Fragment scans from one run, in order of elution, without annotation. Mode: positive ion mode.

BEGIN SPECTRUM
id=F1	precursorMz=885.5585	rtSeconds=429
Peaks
515.2445 = 7;
516.2457 = 2;
547.2651 = 3;
575.2635 = 26;
576.2664 = 10;
593.2732 = 3;
825.5386 = 4;
827.5497 = 2;
869.5576 = 2;
885.5572 = 100
END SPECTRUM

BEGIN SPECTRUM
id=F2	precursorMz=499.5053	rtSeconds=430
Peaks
83.0505 = 24;
95.0515 = 14;
97.0676 = 25;
109.0690 = 34;
111.0856 = 22;
123.0872 = 12;
137.1033 = 17;
233.0229 = 100;
234.0284 = 13;
497.3554 = 58
END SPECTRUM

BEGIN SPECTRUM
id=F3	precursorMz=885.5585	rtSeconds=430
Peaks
515.2417 = 6;
516.2446 = 2;
547.2676 = 4;
575.2643 = 20;
576.2661 = 7;
593.2701 = 3;
607.2548 = 4;
825.5438 = 2;
827.5546 = 3;
885.5581 = 100
END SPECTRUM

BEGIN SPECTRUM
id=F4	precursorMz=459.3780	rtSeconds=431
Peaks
151.0497 = 14;
165.0673 = 43;
175.0511 = 20;
177.0665 = 23;
189.0680 = 31;
203.0861 = 100;
204.0909 = 18;
205.1013 = 13;
217.1021 = 18;
427.3546 = 12
END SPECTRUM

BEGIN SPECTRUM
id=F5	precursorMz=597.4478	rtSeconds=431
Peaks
272.1245 = 3;
317.1959 = 3;
487.3763 = 5;
488.3801 = 3;
498.2830 = 3;
534.2599 = 3;
594.2805 = 10;
595.2826 = 5;
595.4504 = 2;
597.4478 = 100
END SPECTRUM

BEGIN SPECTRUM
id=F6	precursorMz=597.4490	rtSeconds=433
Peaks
317.1961 = 2;
443.3427 = 2;
487.3733 = 6;
488.3716 = 2;
497.2744 = 8;
534.2596 = 3;
594.2769 = 11;
595.2793 = 2;
595.3829 = 3;
597.4478 = 100
END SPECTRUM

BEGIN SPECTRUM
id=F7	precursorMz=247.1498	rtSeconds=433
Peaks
107.0272 = 7;
124.0572 = 100;
125.0601 = 10;
148.0611 = 17;
149.0564 = 5;
165.0919 = 13;
189.0896 = 6;
206.1173 = 4
END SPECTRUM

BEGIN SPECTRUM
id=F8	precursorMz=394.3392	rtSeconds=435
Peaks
97.0676 = 1;
109.0681 = 1;
134.0681 = 13;
135.0706 = 1;
137.1049 = 1;
145.0741 = 1;
268.1674 = 2;
322.2404 = 3;
323.2478 = 3;
394.3394 = 100
END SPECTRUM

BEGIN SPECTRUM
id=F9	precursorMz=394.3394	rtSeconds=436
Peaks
95.0522 = 1;
109.0708 = 1;
123.0877 = 1;
134.0680 = 15;
268.1671 = 3;
269.1689 = 1;
322.2430 = 3;
323.2491 = 3;
324.2512 = 1;
394.3388 = 100
END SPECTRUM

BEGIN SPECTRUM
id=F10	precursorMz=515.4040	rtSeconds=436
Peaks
121.0340 = 6;
147.0179 = 4;
193.0980 = 100;
194.1003 = 15;
235.0784 = 4;
237.0917 = 15;
283.2492 = 7;
284.2505 = 3;
512.4996 = 3;
513.3864 = 4
END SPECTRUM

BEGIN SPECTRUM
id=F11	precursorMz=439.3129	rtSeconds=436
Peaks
95.0508 = 8;
97.0677 = 7;
109.0683 = 8;
121.0703 = 8;
135.0878 = 10;
149.1058 = 9;
172.9966 = 100;
173.9995 = 10;
437.1883 = 22;
439.3153 = 10
END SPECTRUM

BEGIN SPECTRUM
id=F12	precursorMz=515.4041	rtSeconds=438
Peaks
147.0173 = 12;
193.0980 = 100;
194.1015 = 12;
235.0756 = 15;
237.0905 = 16;
256.2482 = 5;
283.2450 = 5;
512.5028 = 3;
513.3896 = 5;
513.5044 = 3
END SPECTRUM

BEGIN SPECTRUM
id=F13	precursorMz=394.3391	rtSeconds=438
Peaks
95.0513 = 2;
123.0872 = 1;
134.0683 = 14;
145.0758 = 2;
268.1674 = 6;
269.1705 = 2;
322.2433 = 2;
323.2495 = 4;
324.2507 = 1;
394.3390 = 100
END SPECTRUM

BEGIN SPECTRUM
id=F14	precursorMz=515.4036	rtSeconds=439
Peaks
147.0170 = 14;
193.0984 = 100;
194.1018 = 12;
235.0756 = 75;
236.0812 = 10;
237.0919 = 22;
256.2476 = 13;
283.2473 = 11;
512.4982 = 17;
513.3938 = 13
END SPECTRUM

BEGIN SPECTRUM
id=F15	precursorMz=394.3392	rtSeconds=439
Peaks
95.0504 = 5;
97.0685 = 5;
109.0721 = 5;
133.0737 = 4;
134.0696 = 17;
159.0899 = 5;
268.1686 = 7;
322.2393 = 7;
323.2433 = 5;
394.3387 = 100
END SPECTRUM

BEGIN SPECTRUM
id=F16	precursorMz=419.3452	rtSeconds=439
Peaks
95.0523 = 3;
109.0704 = 3;
125.0288 = 5;
133.0723 = 3;
135.0892 = 4;
141.0267 = 4;
153.0289 = 100;
154.0308 = 8;
163.1233 = 3;
416.4195 = 2
END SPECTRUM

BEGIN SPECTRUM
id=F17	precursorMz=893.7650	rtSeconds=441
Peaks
163.0869 = 5;
165.0665 = 18;
166.0700 = 2;
175.0886 = 2;
205.1014 = 2;
219.1199 = 2;
303.2182 = 2;
429.3665 = 100;
430.3704 = 33;
431.3737 = 5
END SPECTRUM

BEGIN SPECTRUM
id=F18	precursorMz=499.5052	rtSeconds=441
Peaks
81.0330 = 12;
83.0487 = 19;
95.0509 = 21;
97.0669 = 38;
109.0690 = 25;
111.0851 = 27;
123.0863 = 22;
243.1160 = 23;
496.4091 = 100;
497.4121 = 46
END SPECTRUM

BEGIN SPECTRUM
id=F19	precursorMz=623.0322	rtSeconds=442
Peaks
331.9416 = 9;
393.9622 = 18;
413.9709 = 12;
415.9643 = 11;
455.9818 = 15;
475.9892 = 16;
477.9856 = 31;
540.0033 = 85;
558.0151 = 26;
623.0316 = 100
END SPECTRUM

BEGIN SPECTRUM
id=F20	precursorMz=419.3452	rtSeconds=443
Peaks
107.0514 = 7;
109.0687 = 9;
114.0970 = 10;
119.0557 = 7;
121.0715 = 7;
133.0720 = 9;
135.0888 = 11;
149.1055 = 8;
153.0285 = 100;
154.0317 = 11
END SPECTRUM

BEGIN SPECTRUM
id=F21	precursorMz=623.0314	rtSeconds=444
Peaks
393.9620 = 16;
413.9688 = 10;
415.9651 = 11;
455.9832 = 14;
475.9891 = 17;
477.9846 = 30;
540.0040 = 85;
541.0054 = 9;
558.0135 = 28;
623.0319 = 100
END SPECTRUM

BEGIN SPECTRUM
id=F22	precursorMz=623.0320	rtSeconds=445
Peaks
393.9630 = 20;
413.9692 = 13;
415.9659 = 12;
455.9816 = 19;
475.9896 = 19;
477.9849 = 33;
540.0031 = 85;
541.0071 = 12;
558.0152 = 27;
623.0311 = 100
END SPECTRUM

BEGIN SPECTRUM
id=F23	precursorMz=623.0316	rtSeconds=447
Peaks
331.9429 = 13;
393.9622 = 19;
413.9695 = 14;
415.9651 = 11;
455.9825 = 16;
475.9882 = 18;
477.9841 = 33;
540.0034 = 87;
558.0157 = 30;
623.0310 = 100
END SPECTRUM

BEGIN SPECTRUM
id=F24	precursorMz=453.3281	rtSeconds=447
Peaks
81.0341 = 6;
83.0489 = 6;
95.0520 = 16;
97.0672 = 12;
109.0701 = 10;
111.0853 = 6;
123.0903 = 5;
187.0147 = 100;
188.0193 = 12;
453.3232 = 13
END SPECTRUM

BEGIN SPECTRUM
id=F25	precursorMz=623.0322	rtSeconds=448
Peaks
331.9426 = 12;
393.9636 = 20;
413.9690 = 12;
415.9652 = 13;
455.9818 = 19;
475.9885 = 20;
477.9846 = 36;
540.0039 = 91;
558.0146 = 25;
623.0315 = 100
END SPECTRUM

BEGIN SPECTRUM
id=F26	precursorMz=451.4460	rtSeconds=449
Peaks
83.0501 = 9;
95.0508 = 15;
97.0672 = 13;
109.0699 = 9;
111.0842 = 8;
123.0855 = 9;
137.1037 = 11;
187.0139 = 100;
188.0184 = 7;
449.3692 = 12
END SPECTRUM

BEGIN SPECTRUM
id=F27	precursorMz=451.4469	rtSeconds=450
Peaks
81.0327 = 13;
83.0490 = 21;
95.0503 = 22;
97.0688 = 12;
109.0688 = 20;
123.0858 = 13;
137.1038 = 9;
187.0147 = 100;
433.4399 = 10;
449.3710 = 13
END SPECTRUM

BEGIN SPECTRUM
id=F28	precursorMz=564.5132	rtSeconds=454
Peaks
95.0509 = 3;
121.0338 = 9;
282.2625 = 8;
283.2665 = 4;
310.2958 = 12;
561.4146 = 4;
561.4760 = 4;
562.4166 = 7;
562.4828 = 4;
564.5126 = 100
END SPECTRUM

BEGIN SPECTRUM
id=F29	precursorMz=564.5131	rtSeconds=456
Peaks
121.0349 = 21;
121.0708 = 2;
149.1052 = 2;
282.2654 = 6;
310.2985 = 5;
561.4056 = 4;
562.4056 = 2;
562.4409 = 3;
562.4924 = 3;
564.5132 = 100
END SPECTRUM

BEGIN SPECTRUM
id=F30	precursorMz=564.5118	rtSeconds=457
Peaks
121.0350 = 27;
142.1324 = 2;
282.2639 = 5;
310.2972 = 4;
311.2867 = 3;
529.3811 = 5;
561.4092 = 3;
562.4145 = 4;
562.4850 = 3;
564.5111 = 100
END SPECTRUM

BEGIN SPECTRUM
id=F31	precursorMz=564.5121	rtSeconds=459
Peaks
109.0693 = 2;
121.0341 = 36;
122.0383 = 5;
133.0737 = 2;
529.3771 = 2;
536.4124 = 3;
561.4099 = 2;
562.4119 = 2;
562.4974 = 2;
564.5125 = 100
END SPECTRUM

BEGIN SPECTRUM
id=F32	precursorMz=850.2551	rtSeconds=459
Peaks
223.0448 = 18;
284.9969 = 14;
299.0487 = 28;
355.0594 = 100;
356.0604 = 35;
357.0574 = 17;
359.0191 = 33;
360.0211 = 10;
371.0922 = 37;
429.0828 = 20
END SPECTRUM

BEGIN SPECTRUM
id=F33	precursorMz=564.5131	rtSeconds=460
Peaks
121.0349 = 16;
142.1310 = 2;
282.2664 = 3;
284.2821 = 2;
310.2984 = 2;
311.2878 = 2;
536.4059 = 3;
561.3986 = 3;
561.4411 = 2;
564.5121 = 100
END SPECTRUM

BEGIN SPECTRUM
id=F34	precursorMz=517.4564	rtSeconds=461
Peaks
121.0710 = 2;
149.1073 = 3;
473.3845 = 2;
483.3714 = 5;
484.3868 = 2;
514.3928 = 5;
514.4247 = 5;
515.4002 = 14;
515.4371 = 13;
517.4557 = 100
END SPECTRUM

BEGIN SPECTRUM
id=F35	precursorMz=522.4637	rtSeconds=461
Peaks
95.0499 = 2;
109.0684 = 2;
119.0570 = 2;
123.0867 = 2;
149.1072 = 2;
152.9921 = 2;
519.4630 = 7;
520.2552 = 2;
520.4720 = 4;
522.4633 = 100
END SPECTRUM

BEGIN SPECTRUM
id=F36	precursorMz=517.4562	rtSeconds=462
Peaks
152.9931 = 3;
351.1732 = 1;
482.3629 = 4;
483.3748 = 26;
484.3858 = 7;
514.3925 = 6;
515.2922 = 1;
515.3301 = 1;
515.4035 = 42;
517.4563 = 100
END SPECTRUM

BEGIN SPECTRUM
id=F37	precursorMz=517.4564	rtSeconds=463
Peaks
95.0541 = 1;
152.9904 = 4;
482.3648 = 1;
483.3772 = 33;
484.3809 = 11;
485.3868 = 2;
514.3915 = 2;
514.4325 = 1;
515.4045 = 51;
517.4559 = 100
END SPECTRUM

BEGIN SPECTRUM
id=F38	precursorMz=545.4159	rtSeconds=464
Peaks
147.0176 = 3;
191.0828 = 100;
192.0865 = 15;
209.0938 = 4;
223.1096 = 3;
267.1029 = 7;
528.4206 = 6;
543.4343 = 5;
543.4696 = 6;
545.4121 = 25
END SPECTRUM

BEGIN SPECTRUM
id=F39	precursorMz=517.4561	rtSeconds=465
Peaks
152.9925 = 6;
169.0246 = 1;
483.3769 = 51;
484.3802 = 14;
485.3842 = 4;
514.4250 = 1;
514.4999 = 1;
515.4045 = 83;
517.4559 = 100
END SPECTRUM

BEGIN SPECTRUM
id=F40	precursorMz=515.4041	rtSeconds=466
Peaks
152.9922 = 2;
256.2473 = 3;
257.2495 = 1;
283.2481 = 4;
483.3776 = 60;
484.3797 = 22;
485.3848 = 3;
512.5009 = 3;
513.5091 = 2;
515.4041 = 100
END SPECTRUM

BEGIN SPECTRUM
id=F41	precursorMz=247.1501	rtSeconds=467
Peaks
83.0248 = 7;
107.0280 = 6;
123.9327 = 3;
124.0572 = 100;
125.0592 = 5;
148.0607 = 24;
149.0605 = 3;
165.0881 = 10;
189.0923 = 3
END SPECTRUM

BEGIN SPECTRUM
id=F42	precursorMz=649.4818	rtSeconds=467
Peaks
204.0912 = 6;
439.2048 = 5;
468.3537 = 15;
469.3595 = 6;
495.2604 = 19;
496.2718 = 6;
551.3232 = 13;
647.4725 = 8;
647.5469 = 8;
649.4814 = 100
END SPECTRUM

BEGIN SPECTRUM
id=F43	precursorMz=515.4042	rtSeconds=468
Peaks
152.9949 = 1;
256.2472 = 2;
257.2465 = 1;
283.2502 = 2;
483.3768 = 64;
484.3794 = 21;
485.3847 = 4;
512.5009 = 1;
513.4149 = 1;
515.4038 = 100
END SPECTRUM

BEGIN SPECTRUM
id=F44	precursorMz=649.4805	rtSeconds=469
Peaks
468.3562 = 19;
495.2631 = 17;
496.2666 = 8;
551.3278 = 14;
608.4243 = 15;
609.4287 = 11;
646.4903 = 9;
647.4764 = 11;
647.5615 = 6;
649.4819 = 100
END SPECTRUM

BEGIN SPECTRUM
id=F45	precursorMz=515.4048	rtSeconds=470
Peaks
152.9913 = 3;
256.2474 = 8;
283.2513 = 5;
284.2511 = 2;
483.3766 = 58;
484.3831 = 22;
485.3847 = 4;
512.5004 = 5;
513.4244 = 3;
515.4044 = 100
END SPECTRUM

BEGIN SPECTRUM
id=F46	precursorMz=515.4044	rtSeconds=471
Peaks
256.2484 = 3;
283.2482 = 3;
483.3763 = 58;
484.3825 = 20;
485.3793 = 3;
502.3886 = 1;
512.5089 = 2;
513.4140 = 1;
513.4999 = 1;
515.4036 = 100
END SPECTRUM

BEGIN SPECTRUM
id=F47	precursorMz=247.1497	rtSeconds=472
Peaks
83.0224 = 3;
107.0284 = 11;
124.0566 = 100;
125.0558 = 4;
148.0600 = 30;
165.0886 = 9;
189.0949 = 4
END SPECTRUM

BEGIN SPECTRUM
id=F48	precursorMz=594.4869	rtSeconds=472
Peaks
319.2159 = 3;
533.2512 = 8;
534.2574 = 3;
547.2849 = 2;
559.2322 = 3;
591.4875 = 5;
592.4897 = 3;
592.5392 = 5;
592.6774 = 3;
594.4879 = 100
END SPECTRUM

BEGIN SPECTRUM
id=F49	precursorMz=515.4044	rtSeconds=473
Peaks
256.2490 = 5;
283.2476 = 5;
483.3771 = 62;
484.3776 = 23;
485.3854 = 2;
501.3858 = 2;
512.5073 = 2;
513.4156 = 2;
513.5031 = 2;
515.4031 = 100
END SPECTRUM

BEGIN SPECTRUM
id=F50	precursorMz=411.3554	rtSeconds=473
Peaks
95.0510 = 20;
109.0692 = 23;
121.0709 = 15;
137.1026 = 18;
149.1040 = 12;
157.0758 = 9;
175.0880 = 10;
393.3403 = 10;
409.3763 = 10;
411.3527 = 100
END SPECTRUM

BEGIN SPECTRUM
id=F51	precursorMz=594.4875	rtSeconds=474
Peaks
319.2162 = 3;
505.2236 = 2;
533.2551 = 7;
534.2554 = 5;
591.4223 = 2;
591.4886 = 3;
592.2682 = 2;
592.3918 = 2;
592.5173 = 4;
594.4866 = 100
END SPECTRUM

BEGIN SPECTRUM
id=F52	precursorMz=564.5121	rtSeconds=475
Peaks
95.0497 = 1;
107.0544 = 1;
109.0694 = 1;
142.1313 = 2;
196.1488 = 1;
310.2992 = 1;
311.2839 = 1;
561.3935 = 1;
562.4882 = 1;
564.5122 = 100
END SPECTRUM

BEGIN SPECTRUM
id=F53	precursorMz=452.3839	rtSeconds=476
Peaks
95.0516 = 5;
107.0538 = 3;
109.0702 = 4;
121.0685 = 5;
135.0898 = 4;
137.1049 = 3;
149.1078 = 3;
434.3742 = 5;
450.4024 = 4;
452.3836 = 100
END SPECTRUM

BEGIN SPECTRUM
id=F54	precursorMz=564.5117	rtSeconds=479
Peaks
109.0704 = 1;
121.0724 = 1;
123.0874 = 1;
142.1326 = 2;
245.2098 = 1;
311.2834 = 1;
422.3714 = 1;
536.5171 = 1;
561.3990 = 1;
564.5125 = 100
END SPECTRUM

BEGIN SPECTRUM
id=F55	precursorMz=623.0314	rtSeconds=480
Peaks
331.9415 = 10;
393.9624 = 21;
413.9705 = 16;
415.9652 = 16;
455.9834 = 19;
475.9870 = 22;
477.9853 = 34;
540.0037 = 96;
558.0138 = 34;
623.0324 = 100
END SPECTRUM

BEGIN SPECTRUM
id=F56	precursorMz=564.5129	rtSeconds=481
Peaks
121.0730 = 1;
135.0871 = 1;
142.1328 = 2;
224.1824 = 1;
284.2793 = 1;
312.3143 = 1;
561.3370 = 1;
561.3958 = 1;
561.4772 = 1;
564.5129 = 100
END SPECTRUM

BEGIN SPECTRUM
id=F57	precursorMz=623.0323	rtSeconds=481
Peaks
331.9425 = 11;
393.9636 = 17;
413.9709 = 14;
455.9810 = 14;
475.9904 = 18;
477.9850 = 38;
540.0043 = 87;
541.0075 = 11;
558.0161 = 27;
623.0315 = 100
END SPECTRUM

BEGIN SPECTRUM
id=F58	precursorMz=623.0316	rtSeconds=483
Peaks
331.9435 = 11;
393.9635 = 21;
413.9696 = 16;
415.9657 = 18;
455.9832 = 22;
475.9888 = 22;
477.9859 = 41;
540.0040 = 99;
558.0135 = 31;
623.0329 = 100
END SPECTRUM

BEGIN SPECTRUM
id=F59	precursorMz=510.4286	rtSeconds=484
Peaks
102.0566 = 3;
109.0691 = 3;
123.0110 = 4;
256.2468 = 17;
283.2488 = 15;
478.3999 = 14;
479.4038 = 6;
507.4929 = 3;
508.3268 = 5;
510.4282 = 100
END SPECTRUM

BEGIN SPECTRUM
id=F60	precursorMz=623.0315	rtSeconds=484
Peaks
331.9429 = 12;
393.9615 = 21;
413.9685 = 11;
415.9657 = 12;
455.9821 = 17;
475.9892 = 21;
477.9845 = 33;
540.0037 = 91;
558.0142 = 31;
623.0316 = 100
END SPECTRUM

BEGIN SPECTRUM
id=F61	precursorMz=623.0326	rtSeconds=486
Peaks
393.9613 = 24;
413.9693 = 16;
415.9659 = 13;
455.9830 = 20;
475.9896 = 25;
477.9857 = 44;
540.0034 = 100;
541.0081 = 12;
558.0149 = 32;
623.0317 = 98
END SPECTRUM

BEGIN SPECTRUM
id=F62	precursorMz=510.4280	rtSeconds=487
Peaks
109.0699 = 3;
123.0101 = 3;
256.2481 = 12;
257.2475 = 3;
283.2502 = 11;
478.4011 = 16;
479.4044 = 10;
507.3098 = 2;
508.4668 = 2;
510.4273 = 100
END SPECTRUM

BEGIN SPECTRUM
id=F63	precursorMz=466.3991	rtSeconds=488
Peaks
83.0475 = 2;
95.0504 = 6;
123.0137 = 3;
123.0871 = 2;
126.0614 = 2;
147.0885 = 2;
221.0680 = 2;
230.2287 = 3;
235.1112 = 2;
466.3992 = 100
END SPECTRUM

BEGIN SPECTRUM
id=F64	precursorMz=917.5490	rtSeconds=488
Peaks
529.2221 = 16;
533.2215 = 18;
534.2246 = 50;
589.2439 = 37;
593.2772 = 20;
620.2637 = 62;
621.2662 = 25;
900.5443 = 20;
914.7581 = 16;
917.5474 = 100
END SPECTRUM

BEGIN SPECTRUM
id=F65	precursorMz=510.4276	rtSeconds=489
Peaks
256.2469 = 25;
257.2522 = 6;
283.2505 = 34;
284.2548 = 7;
478.4001 = 12;
492.5069 = 9;
507.2926 = 5;
508.3366 = 5;
508.4936 = 9;
510.4258 = 100
END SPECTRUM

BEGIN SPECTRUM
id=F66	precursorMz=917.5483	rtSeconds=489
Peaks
529.2143 = 18;
533.2170 = 19;
534.2222 = 43;
535.2283 = 16;
589.2432 = 54;
593.2723 = 28;
620.2640 = 56;
621.2612 = 19;
900.5456 = 18;
917.5477 = 100
END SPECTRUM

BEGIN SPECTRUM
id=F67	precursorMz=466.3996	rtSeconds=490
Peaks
97.0681 = 2;
109.0688 = 2;
121.0706 = 4;
230.2285 = 3;
235.1124 = 2;
283.2471 = 2;
463.3931 = 2;
464.2985 = 2;
464.4227 = 3;
466.4005 = 100
END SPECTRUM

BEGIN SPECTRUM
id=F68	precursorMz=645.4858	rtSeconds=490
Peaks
193.0989 = 100;
194.1032 = 11;
235.0773 = 18;
237.0915 = 24;
365.2224 = 11;
367.2363 = 14;
642.5903 = 8;
643.4723 = 39;
643.5280 = 38;
645.4855 = 89
END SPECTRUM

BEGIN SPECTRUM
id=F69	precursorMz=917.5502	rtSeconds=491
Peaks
529.2192 = 20;
534.2248 = 42;
589.2435 = 54;
590.2488 = 21;
620.2652 = 25;
675.2787 = 17;
900.5423 = 18;
901.5491 = 15;
914.7632 = 16;
917.5486 = 100
END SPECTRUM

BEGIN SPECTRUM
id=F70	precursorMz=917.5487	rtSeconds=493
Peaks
529.2186 = 26;
534.2219 = 33;
535.2278 = 16;
589.2445 = 90;
590.2473 = 36;
591.2641 = 21;
620.2591 = 32;
675.2828 = 26;
900.5455 = 31;
917.5488 = 100
END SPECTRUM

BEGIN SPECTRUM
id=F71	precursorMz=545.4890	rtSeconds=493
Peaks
151.0890 = 3;
152.9915 = 5;
262.1058 = 5;
263.1115 = 5;
311.1306 = 3;
528.4156 = 9;
528.4695 = 4;
542.4582 = 17;
543.4713 = 19;
545.4897 = 100
END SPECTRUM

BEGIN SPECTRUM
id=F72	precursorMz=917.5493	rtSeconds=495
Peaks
529.2178 = 26;
534.2271 = 11;
589.2428 = 100;
590.2481 = 47;
591.2512 = 10;
593.2761 = 13;
620.2640 = 11;
675.2790 = 36;
676.2842 = 14;
917.5458 = 46
END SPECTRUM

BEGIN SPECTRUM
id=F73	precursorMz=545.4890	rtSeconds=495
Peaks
135.0905 = 6;
152.9927 = 26;
262.1066 = 7;
528.4163 = 10;
529.4302 = 7;
542.4582 = 29;
542.5275 = 7;
542.5715 = 8;
543.4679 = 21;
545.4885 = 100
END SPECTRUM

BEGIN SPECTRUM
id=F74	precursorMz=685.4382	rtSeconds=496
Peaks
685.4374 = 100
END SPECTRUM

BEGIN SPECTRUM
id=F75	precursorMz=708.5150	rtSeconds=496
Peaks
439.1989 = 15;
495.2625 = 88;
496.2651 = 31;
551.3273 = 92;
552.3307 = 43;
607.3915 = 100;
608.3940 = 43;
663.4549 = 74;
664.4581 = 37;
665.4566 = 10
END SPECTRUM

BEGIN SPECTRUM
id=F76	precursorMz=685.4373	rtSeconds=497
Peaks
685.4373 = 100
END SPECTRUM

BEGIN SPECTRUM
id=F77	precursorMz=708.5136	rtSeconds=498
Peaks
439.1979 = 16;
495.2628 = 91;
496.2662 = 31;
551.3260 = 100;
552.3295 = 37;
607.3909 = 91;
608.3952 = 45;
609.3965 = 8;
663.4548 = 68;
664.4578 = 34
END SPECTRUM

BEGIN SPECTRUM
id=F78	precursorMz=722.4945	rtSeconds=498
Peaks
495.2625 = 14;
496.2649 = 5;
551.3269 = 16;
552.3313 = 6;
607.3905 = 16;
608.3938 = 6;
663.4548 = 9;
664.4577 = 4;
685.4374 = 100;
686.4403 = 29
END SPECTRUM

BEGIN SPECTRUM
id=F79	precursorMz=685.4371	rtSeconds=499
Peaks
685.4371 = 100
END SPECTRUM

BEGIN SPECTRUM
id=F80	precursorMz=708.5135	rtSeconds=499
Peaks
439.1984 = 16;
495.2627 = 89;
496.2649 = 27;
551.3267 = 100;
552.3304 = 36;
607.3907 = 95;
608.3937 = 39;
663.4545 = 71;
664.4571 = 35;
665.4594 = 9
END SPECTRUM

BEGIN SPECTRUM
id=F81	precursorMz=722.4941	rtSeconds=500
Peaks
495.2626 = 17;
496.2652 = 6;
551.3266 = 18;
552.3294 = 8;
607.3907 = 17;
608.3949 = 8;
663.4550 = 11;
664.4576 = 6;
685.4368 = 100;
686.4399 = 28
END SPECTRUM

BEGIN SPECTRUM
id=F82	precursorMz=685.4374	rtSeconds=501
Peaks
685.4373 = 100
END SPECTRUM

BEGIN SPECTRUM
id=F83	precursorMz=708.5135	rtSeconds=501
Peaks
439.1977 = 15;
495.2622 = 83;
496.2651 = 30;
551.3262 = 100;
552.3296 = 39;
607.3907 = 92;
608.3935 = 42;
609.3972 = 9;
663.4550 = 69;
664.4583 = 34
END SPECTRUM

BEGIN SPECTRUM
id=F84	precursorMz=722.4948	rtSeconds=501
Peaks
495.2622 = 18;
496.2659 = 6;
551.3257 = 20;
552.3300 = 8;
607.3909 = 18;
608.3938 = 8;
663.4550 = 11;
664.4575 = 6;
685.4375 = 100;
686.4410 = 29
END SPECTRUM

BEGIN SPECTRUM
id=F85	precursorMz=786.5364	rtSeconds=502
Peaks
124.0570 = 100;
125.0576 = 10;
495.2631 = 25;
496.2688 = 7;
551.3263 = 30;
552.3307 = 13;
607.3906 = 36;
608.3928 = 14;
663.4551 = 22;
664.4595 = 11
END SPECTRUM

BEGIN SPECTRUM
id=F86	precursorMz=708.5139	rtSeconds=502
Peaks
439.1973 = 16;
495.2624 = 85;
496.2659 = 30;
551.3266 = 100;
552.3311 = 36;
607.3915 = 92;
608.3940 = 40;
609.3965 = 8;
663.4545 = 67;
664.4590 = 34
END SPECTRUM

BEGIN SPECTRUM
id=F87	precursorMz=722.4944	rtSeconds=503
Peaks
495.2626 = 20;
496.2670 = 7;
551.3273 = 21;
552.3300 = 8;
607.3910 = 18;
608.3937 = 8;
663.4551 = 11;
664.4581 = 6;
685.4373 = 100;
686.4412 = 30
END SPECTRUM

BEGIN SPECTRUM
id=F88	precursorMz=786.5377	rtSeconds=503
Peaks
124.0569 = 100;
125.0566 = 8;
495.2630 = 28;
496.2657 = 8;
551.3259 = 36;
552.3303 = 12;
607.3908 = 34;
608.3926 = 16;
663.4554 = 25;
664.4563 = 12
END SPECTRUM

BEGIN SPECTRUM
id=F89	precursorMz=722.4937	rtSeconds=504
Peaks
495.2620 = 23;
496.2663 = 8;
551.3265 = 24;
552.3301 = 9;
607.3909 = 20;
608.3942 = 8;
663.4539 = 12;
664.4573 = 6;
685.4370 = 100;
686.4410 = 29
END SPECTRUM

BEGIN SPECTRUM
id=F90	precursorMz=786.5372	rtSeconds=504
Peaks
124.0570 = 100;
125.0573 = 9;
495.2635 = 27;
496.2648 = 8;
551.3259 = 35;
552.3293 = 13;
607.3892 = 36;
608.3936 = 15;
663.4534 = 28;
664.4568 = 13
END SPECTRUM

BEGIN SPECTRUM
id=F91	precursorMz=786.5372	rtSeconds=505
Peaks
124.0570 = 100;
125.0578 = 7;
495.2629 = 25;
496.2668 = 9;
551.3258 = 34;
552.3309 = 14;
607.3903 = 34;
608.3950 = 14;
663.4546 = 25;
664.4578 = 12
END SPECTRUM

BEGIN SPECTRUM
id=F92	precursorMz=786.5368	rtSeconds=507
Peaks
124.0571 = 100;
125.0582 = 8;
495.2623 = 27;
496.2651 = 10;
551.3262 = 36;
552.3306 = 15;
607.3909 = 34;
608.3940 = 15;
663.4539 = 26;
664.4590 = 12
END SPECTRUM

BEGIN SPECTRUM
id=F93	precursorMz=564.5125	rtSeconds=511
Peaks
142.1310 = 2;
282.2707 = 1;
310.2996 = 1;
536.5123 = 1;
546.4869 = 1;
546.5583 = 1;
561.3986 = 2;
561.5374 = 1;
562.5116 = 1;
564.5126 = 100
END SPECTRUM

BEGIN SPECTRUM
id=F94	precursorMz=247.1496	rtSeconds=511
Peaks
124.0574 = 100;
125.0597 = 10;
148.0607 = 26;
165.0877 = 6;
189.0923 = 3
END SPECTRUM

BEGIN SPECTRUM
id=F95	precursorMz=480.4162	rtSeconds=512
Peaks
97.0316 = 2;
109.0697 = 2;
177.0666 = 2;
195.0757 = 2;
228.2122 = 2;
237.0931 = 3;
240.2195 = 2;
423.2295 = 2;
462.4099 = 2;
480.4154 = 100
END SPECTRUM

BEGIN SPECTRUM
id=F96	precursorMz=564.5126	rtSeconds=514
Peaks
121.0713 = 1;
142.1320 = 3;
283.2462 = 1;
284.2806 = 2;
536.5281 = 1;
561.3920 = 2;
561.5374 = 1;
562.4550 = 1;
562.5477 = 1;
564.5131 = 100
END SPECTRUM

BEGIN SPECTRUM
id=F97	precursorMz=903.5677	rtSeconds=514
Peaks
515.2365 = 22;
520.2450 = 17;
575.2607 = 49;
576.2660 = 27;
625.2636 = 21;
661.3038 = 75;
662.3032 = 34;
886.5671 = 16;
901.5474 = 18;
903.5688 = 100
END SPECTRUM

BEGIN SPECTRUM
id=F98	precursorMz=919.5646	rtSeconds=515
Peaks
506.2657 = 17;
535.2656 = 15;
563.2656 = 26;
578.2878 = 39;
579.2876 = 20;
591.2575 = 15;
622.2806 = 32;
901.5541 = 29;
902.5559 = 23;
919.5639 = 100
END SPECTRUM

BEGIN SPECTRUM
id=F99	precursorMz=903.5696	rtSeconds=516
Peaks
520.2427 = 22;
575.2644 = 40;
576.2673 = 18;
606.2841 = 17;
625.2639 = 17;
661.3026 = 40;
662.3049 = 18;
885.5574 = 19;
886.5600 = 19;
903.5693 = 100
END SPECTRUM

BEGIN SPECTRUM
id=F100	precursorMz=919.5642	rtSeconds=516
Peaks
506.2628 = 12;
563.2615 = 16;
578.2887 = 39;
579.2933 = 17;
591.2612 = 23;
604.2686 = 13;
622.2761 = 24;
901.5514 = 21;
902.5567 = 18;
919.5633 = 100
END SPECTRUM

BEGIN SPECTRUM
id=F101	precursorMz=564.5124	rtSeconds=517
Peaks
133.0752 = 1;
142.1308 = 3;
196.1472 = 1;
284.2834 = 2;
312.3151 = 1;
561.4005 = 2;
561.5308 = 2;
562.4560 = 2;
562.5530 = 1;
564.5121 = 100
END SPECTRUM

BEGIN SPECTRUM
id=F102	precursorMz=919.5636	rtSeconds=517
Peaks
477.2601 = 16;
563.2639 = 15;
578.2870 = 39;
591.2599 = 39;
592.2662 = 25;
622.2781 = 34;
623.2818 = 13;
901.5494 = 30;
902.5594 = 27;
919.5637 = 100
END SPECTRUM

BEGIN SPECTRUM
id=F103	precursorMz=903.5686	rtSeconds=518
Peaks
520.2458 = 31;
575.2656 = 32;
576.2693 = 17;
606.2823 = 39;
625.2660 = 18;
661.3015 = 27;
662.3057 = 17;
885.5605 = 18;
886.5609 = 21;
903.5697 = 100
END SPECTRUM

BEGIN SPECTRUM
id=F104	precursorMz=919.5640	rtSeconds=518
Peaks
506.2660 = 16;
563.2627 = 21;
578.2872 = 31;
579.2909 = 13;
591.2594 = 42;
592.2639 = 14;
622.2769 = 26;
901.5480 = 22;
902.5562 = 18;
919.5630 = 100
END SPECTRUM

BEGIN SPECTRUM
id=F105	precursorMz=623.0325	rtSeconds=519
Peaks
393.9620 = 26;
415.9651 = 14;
455.9829 = 20;
475.9897 = 21;
477.9842 = 39;
540.0035 = 89;
541.0038 = 14;
558.0135 = 29;
620.7075 = 14;
623.0320 = 100
END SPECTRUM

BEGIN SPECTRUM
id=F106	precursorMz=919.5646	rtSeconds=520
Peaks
536.2385 = 12;
563.2650 = 22;
578.2867 = 33;
591.2611 = 46;
592.2610 = 20;
622.2793 = 28;
677.2938 = 16;
901.5531 = 19;
902.5592 = 18;
919.5644 = 100
END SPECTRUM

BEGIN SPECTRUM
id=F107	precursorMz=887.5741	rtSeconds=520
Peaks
531.2369 = 14;
549.2463 = 9;
591.2595 = 100;
592.2632 = 38;
593.2695 = 12;
608.2651 = 17;
609.2681 = 56;
610.2707 = 26;
869.5547 = 10;
887.5745 = 43
END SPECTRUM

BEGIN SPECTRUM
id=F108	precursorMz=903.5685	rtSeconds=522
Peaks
460.2205 = 13;
492.2484 = 17;
519.2369 = 17;
520.2441 = 59;
521.2477 = 22;
606.2834 = 54;
607.2849 = 24;
885.5579 = 13;
886.5651 = 19;
903.5676 = 100
END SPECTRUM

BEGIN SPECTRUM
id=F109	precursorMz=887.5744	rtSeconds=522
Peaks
531.2369 = 11;
549.2468 = 11;
591.2592 = 100;
592.2634 = 44;
593.2705 = 15;
608.2639 = 19;
609.2710 = 54;
610.2706 = 21;
869.5670 = 14;
887.5704 = 41
END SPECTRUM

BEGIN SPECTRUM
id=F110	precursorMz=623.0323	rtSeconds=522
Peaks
331.9440 = 13;
393.9617 = 17;
413.9694 = 13;
455.9798 = 13;
475.9889 = 19;
477.9864 = 35;
540.0045 = 91;
558.0123 = 24;
620.7094 = 17;
623.0328 = 100
END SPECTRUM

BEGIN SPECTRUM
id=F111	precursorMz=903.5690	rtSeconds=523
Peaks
460.2201 = 14;
492.2497 = 14;
519.2374 = 21;
520.2444 = 63;
521.2472 = 20;
575.2648 = 14;
606.2839 = 57;
607.2866 = 22;
886.5676 = 21;
903.5692 = 100
END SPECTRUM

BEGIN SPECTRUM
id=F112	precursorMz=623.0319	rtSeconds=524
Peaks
331.9412 = 15;
393.9630 = 23;
415.9676 = 17;
455.9806 = 17;
475.9882 = 21;
477.9845 = 36;
540.0028 = 100;
558.0113 = 31;
620.7058 = 18;
623.0319 = 98
END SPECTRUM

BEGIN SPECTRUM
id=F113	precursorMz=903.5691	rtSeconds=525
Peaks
492.2491 = 14;
519.2365 = 19;
520.2437 = 60;
521.2479 = 22;
575.2630 = 19;
606.2834 = 53;
607.2861 = 21;
661.3035 = 12;
886.5646 = 20;
903.5683 = 100
END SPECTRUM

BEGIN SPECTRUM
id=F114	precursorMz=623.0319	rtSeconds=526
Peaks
393.9610 = 16;
413.9673 = 12;
415.9637 = 16;
455.9816 = 20;
475.9912 = 22;
477.9873 = 35;
540.0037 = 94;
558.0148 = 31;
620.7061 = 15;
623.0322 = 100
END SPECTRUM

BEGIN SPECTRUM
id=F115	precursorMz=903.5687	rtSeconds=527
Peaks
492.2491 = 14;
519.2366 = 18;
520.2433 = 57;
521.2466 = 21;
575.2650 = 25;
606.2826 = 52;
607.2869 = 22;
661.3041 = 22;
886.5638 = 19;
903.5683 = 100
END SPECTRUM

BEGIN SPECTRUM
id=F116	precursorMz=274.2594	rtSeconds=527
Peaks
95.0530 = 5;
106.0527 = 8;
254.2325 = 11;
256.2444 = 16;
274.2590 = 100
END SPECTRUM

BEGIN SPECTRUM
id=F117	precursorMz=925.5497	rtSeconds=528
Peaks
539.2427 = 14;
542.2291 = 29;
592.2585 = 13;
597.2449 = 16;
627.2580 = 32;
628.2673 = 35;
683.2819 = 26;
907.5399 = 35;
908.5417 = 16;
925.5513 = 100
END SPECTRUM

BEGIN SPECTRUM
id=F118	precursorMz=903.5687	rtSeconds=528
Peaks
492.2484 = 14;
519.2372 = 18;
520.2437 = 54;
521.2476 = 18;
575.2644 = 26;
606.2831 = 51;
607.2869 = 19;
661.3033 = 26;
886.5635 = 18;
903.5682 = 100
END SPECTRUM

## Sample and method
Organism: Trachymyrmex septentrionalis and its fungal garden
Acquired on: impact HD
Run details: latitude and longitude as deposited: 35.86 N, 78.76 W; extract: dichloromethane:methanol 2:1; material: fungus garden
Project: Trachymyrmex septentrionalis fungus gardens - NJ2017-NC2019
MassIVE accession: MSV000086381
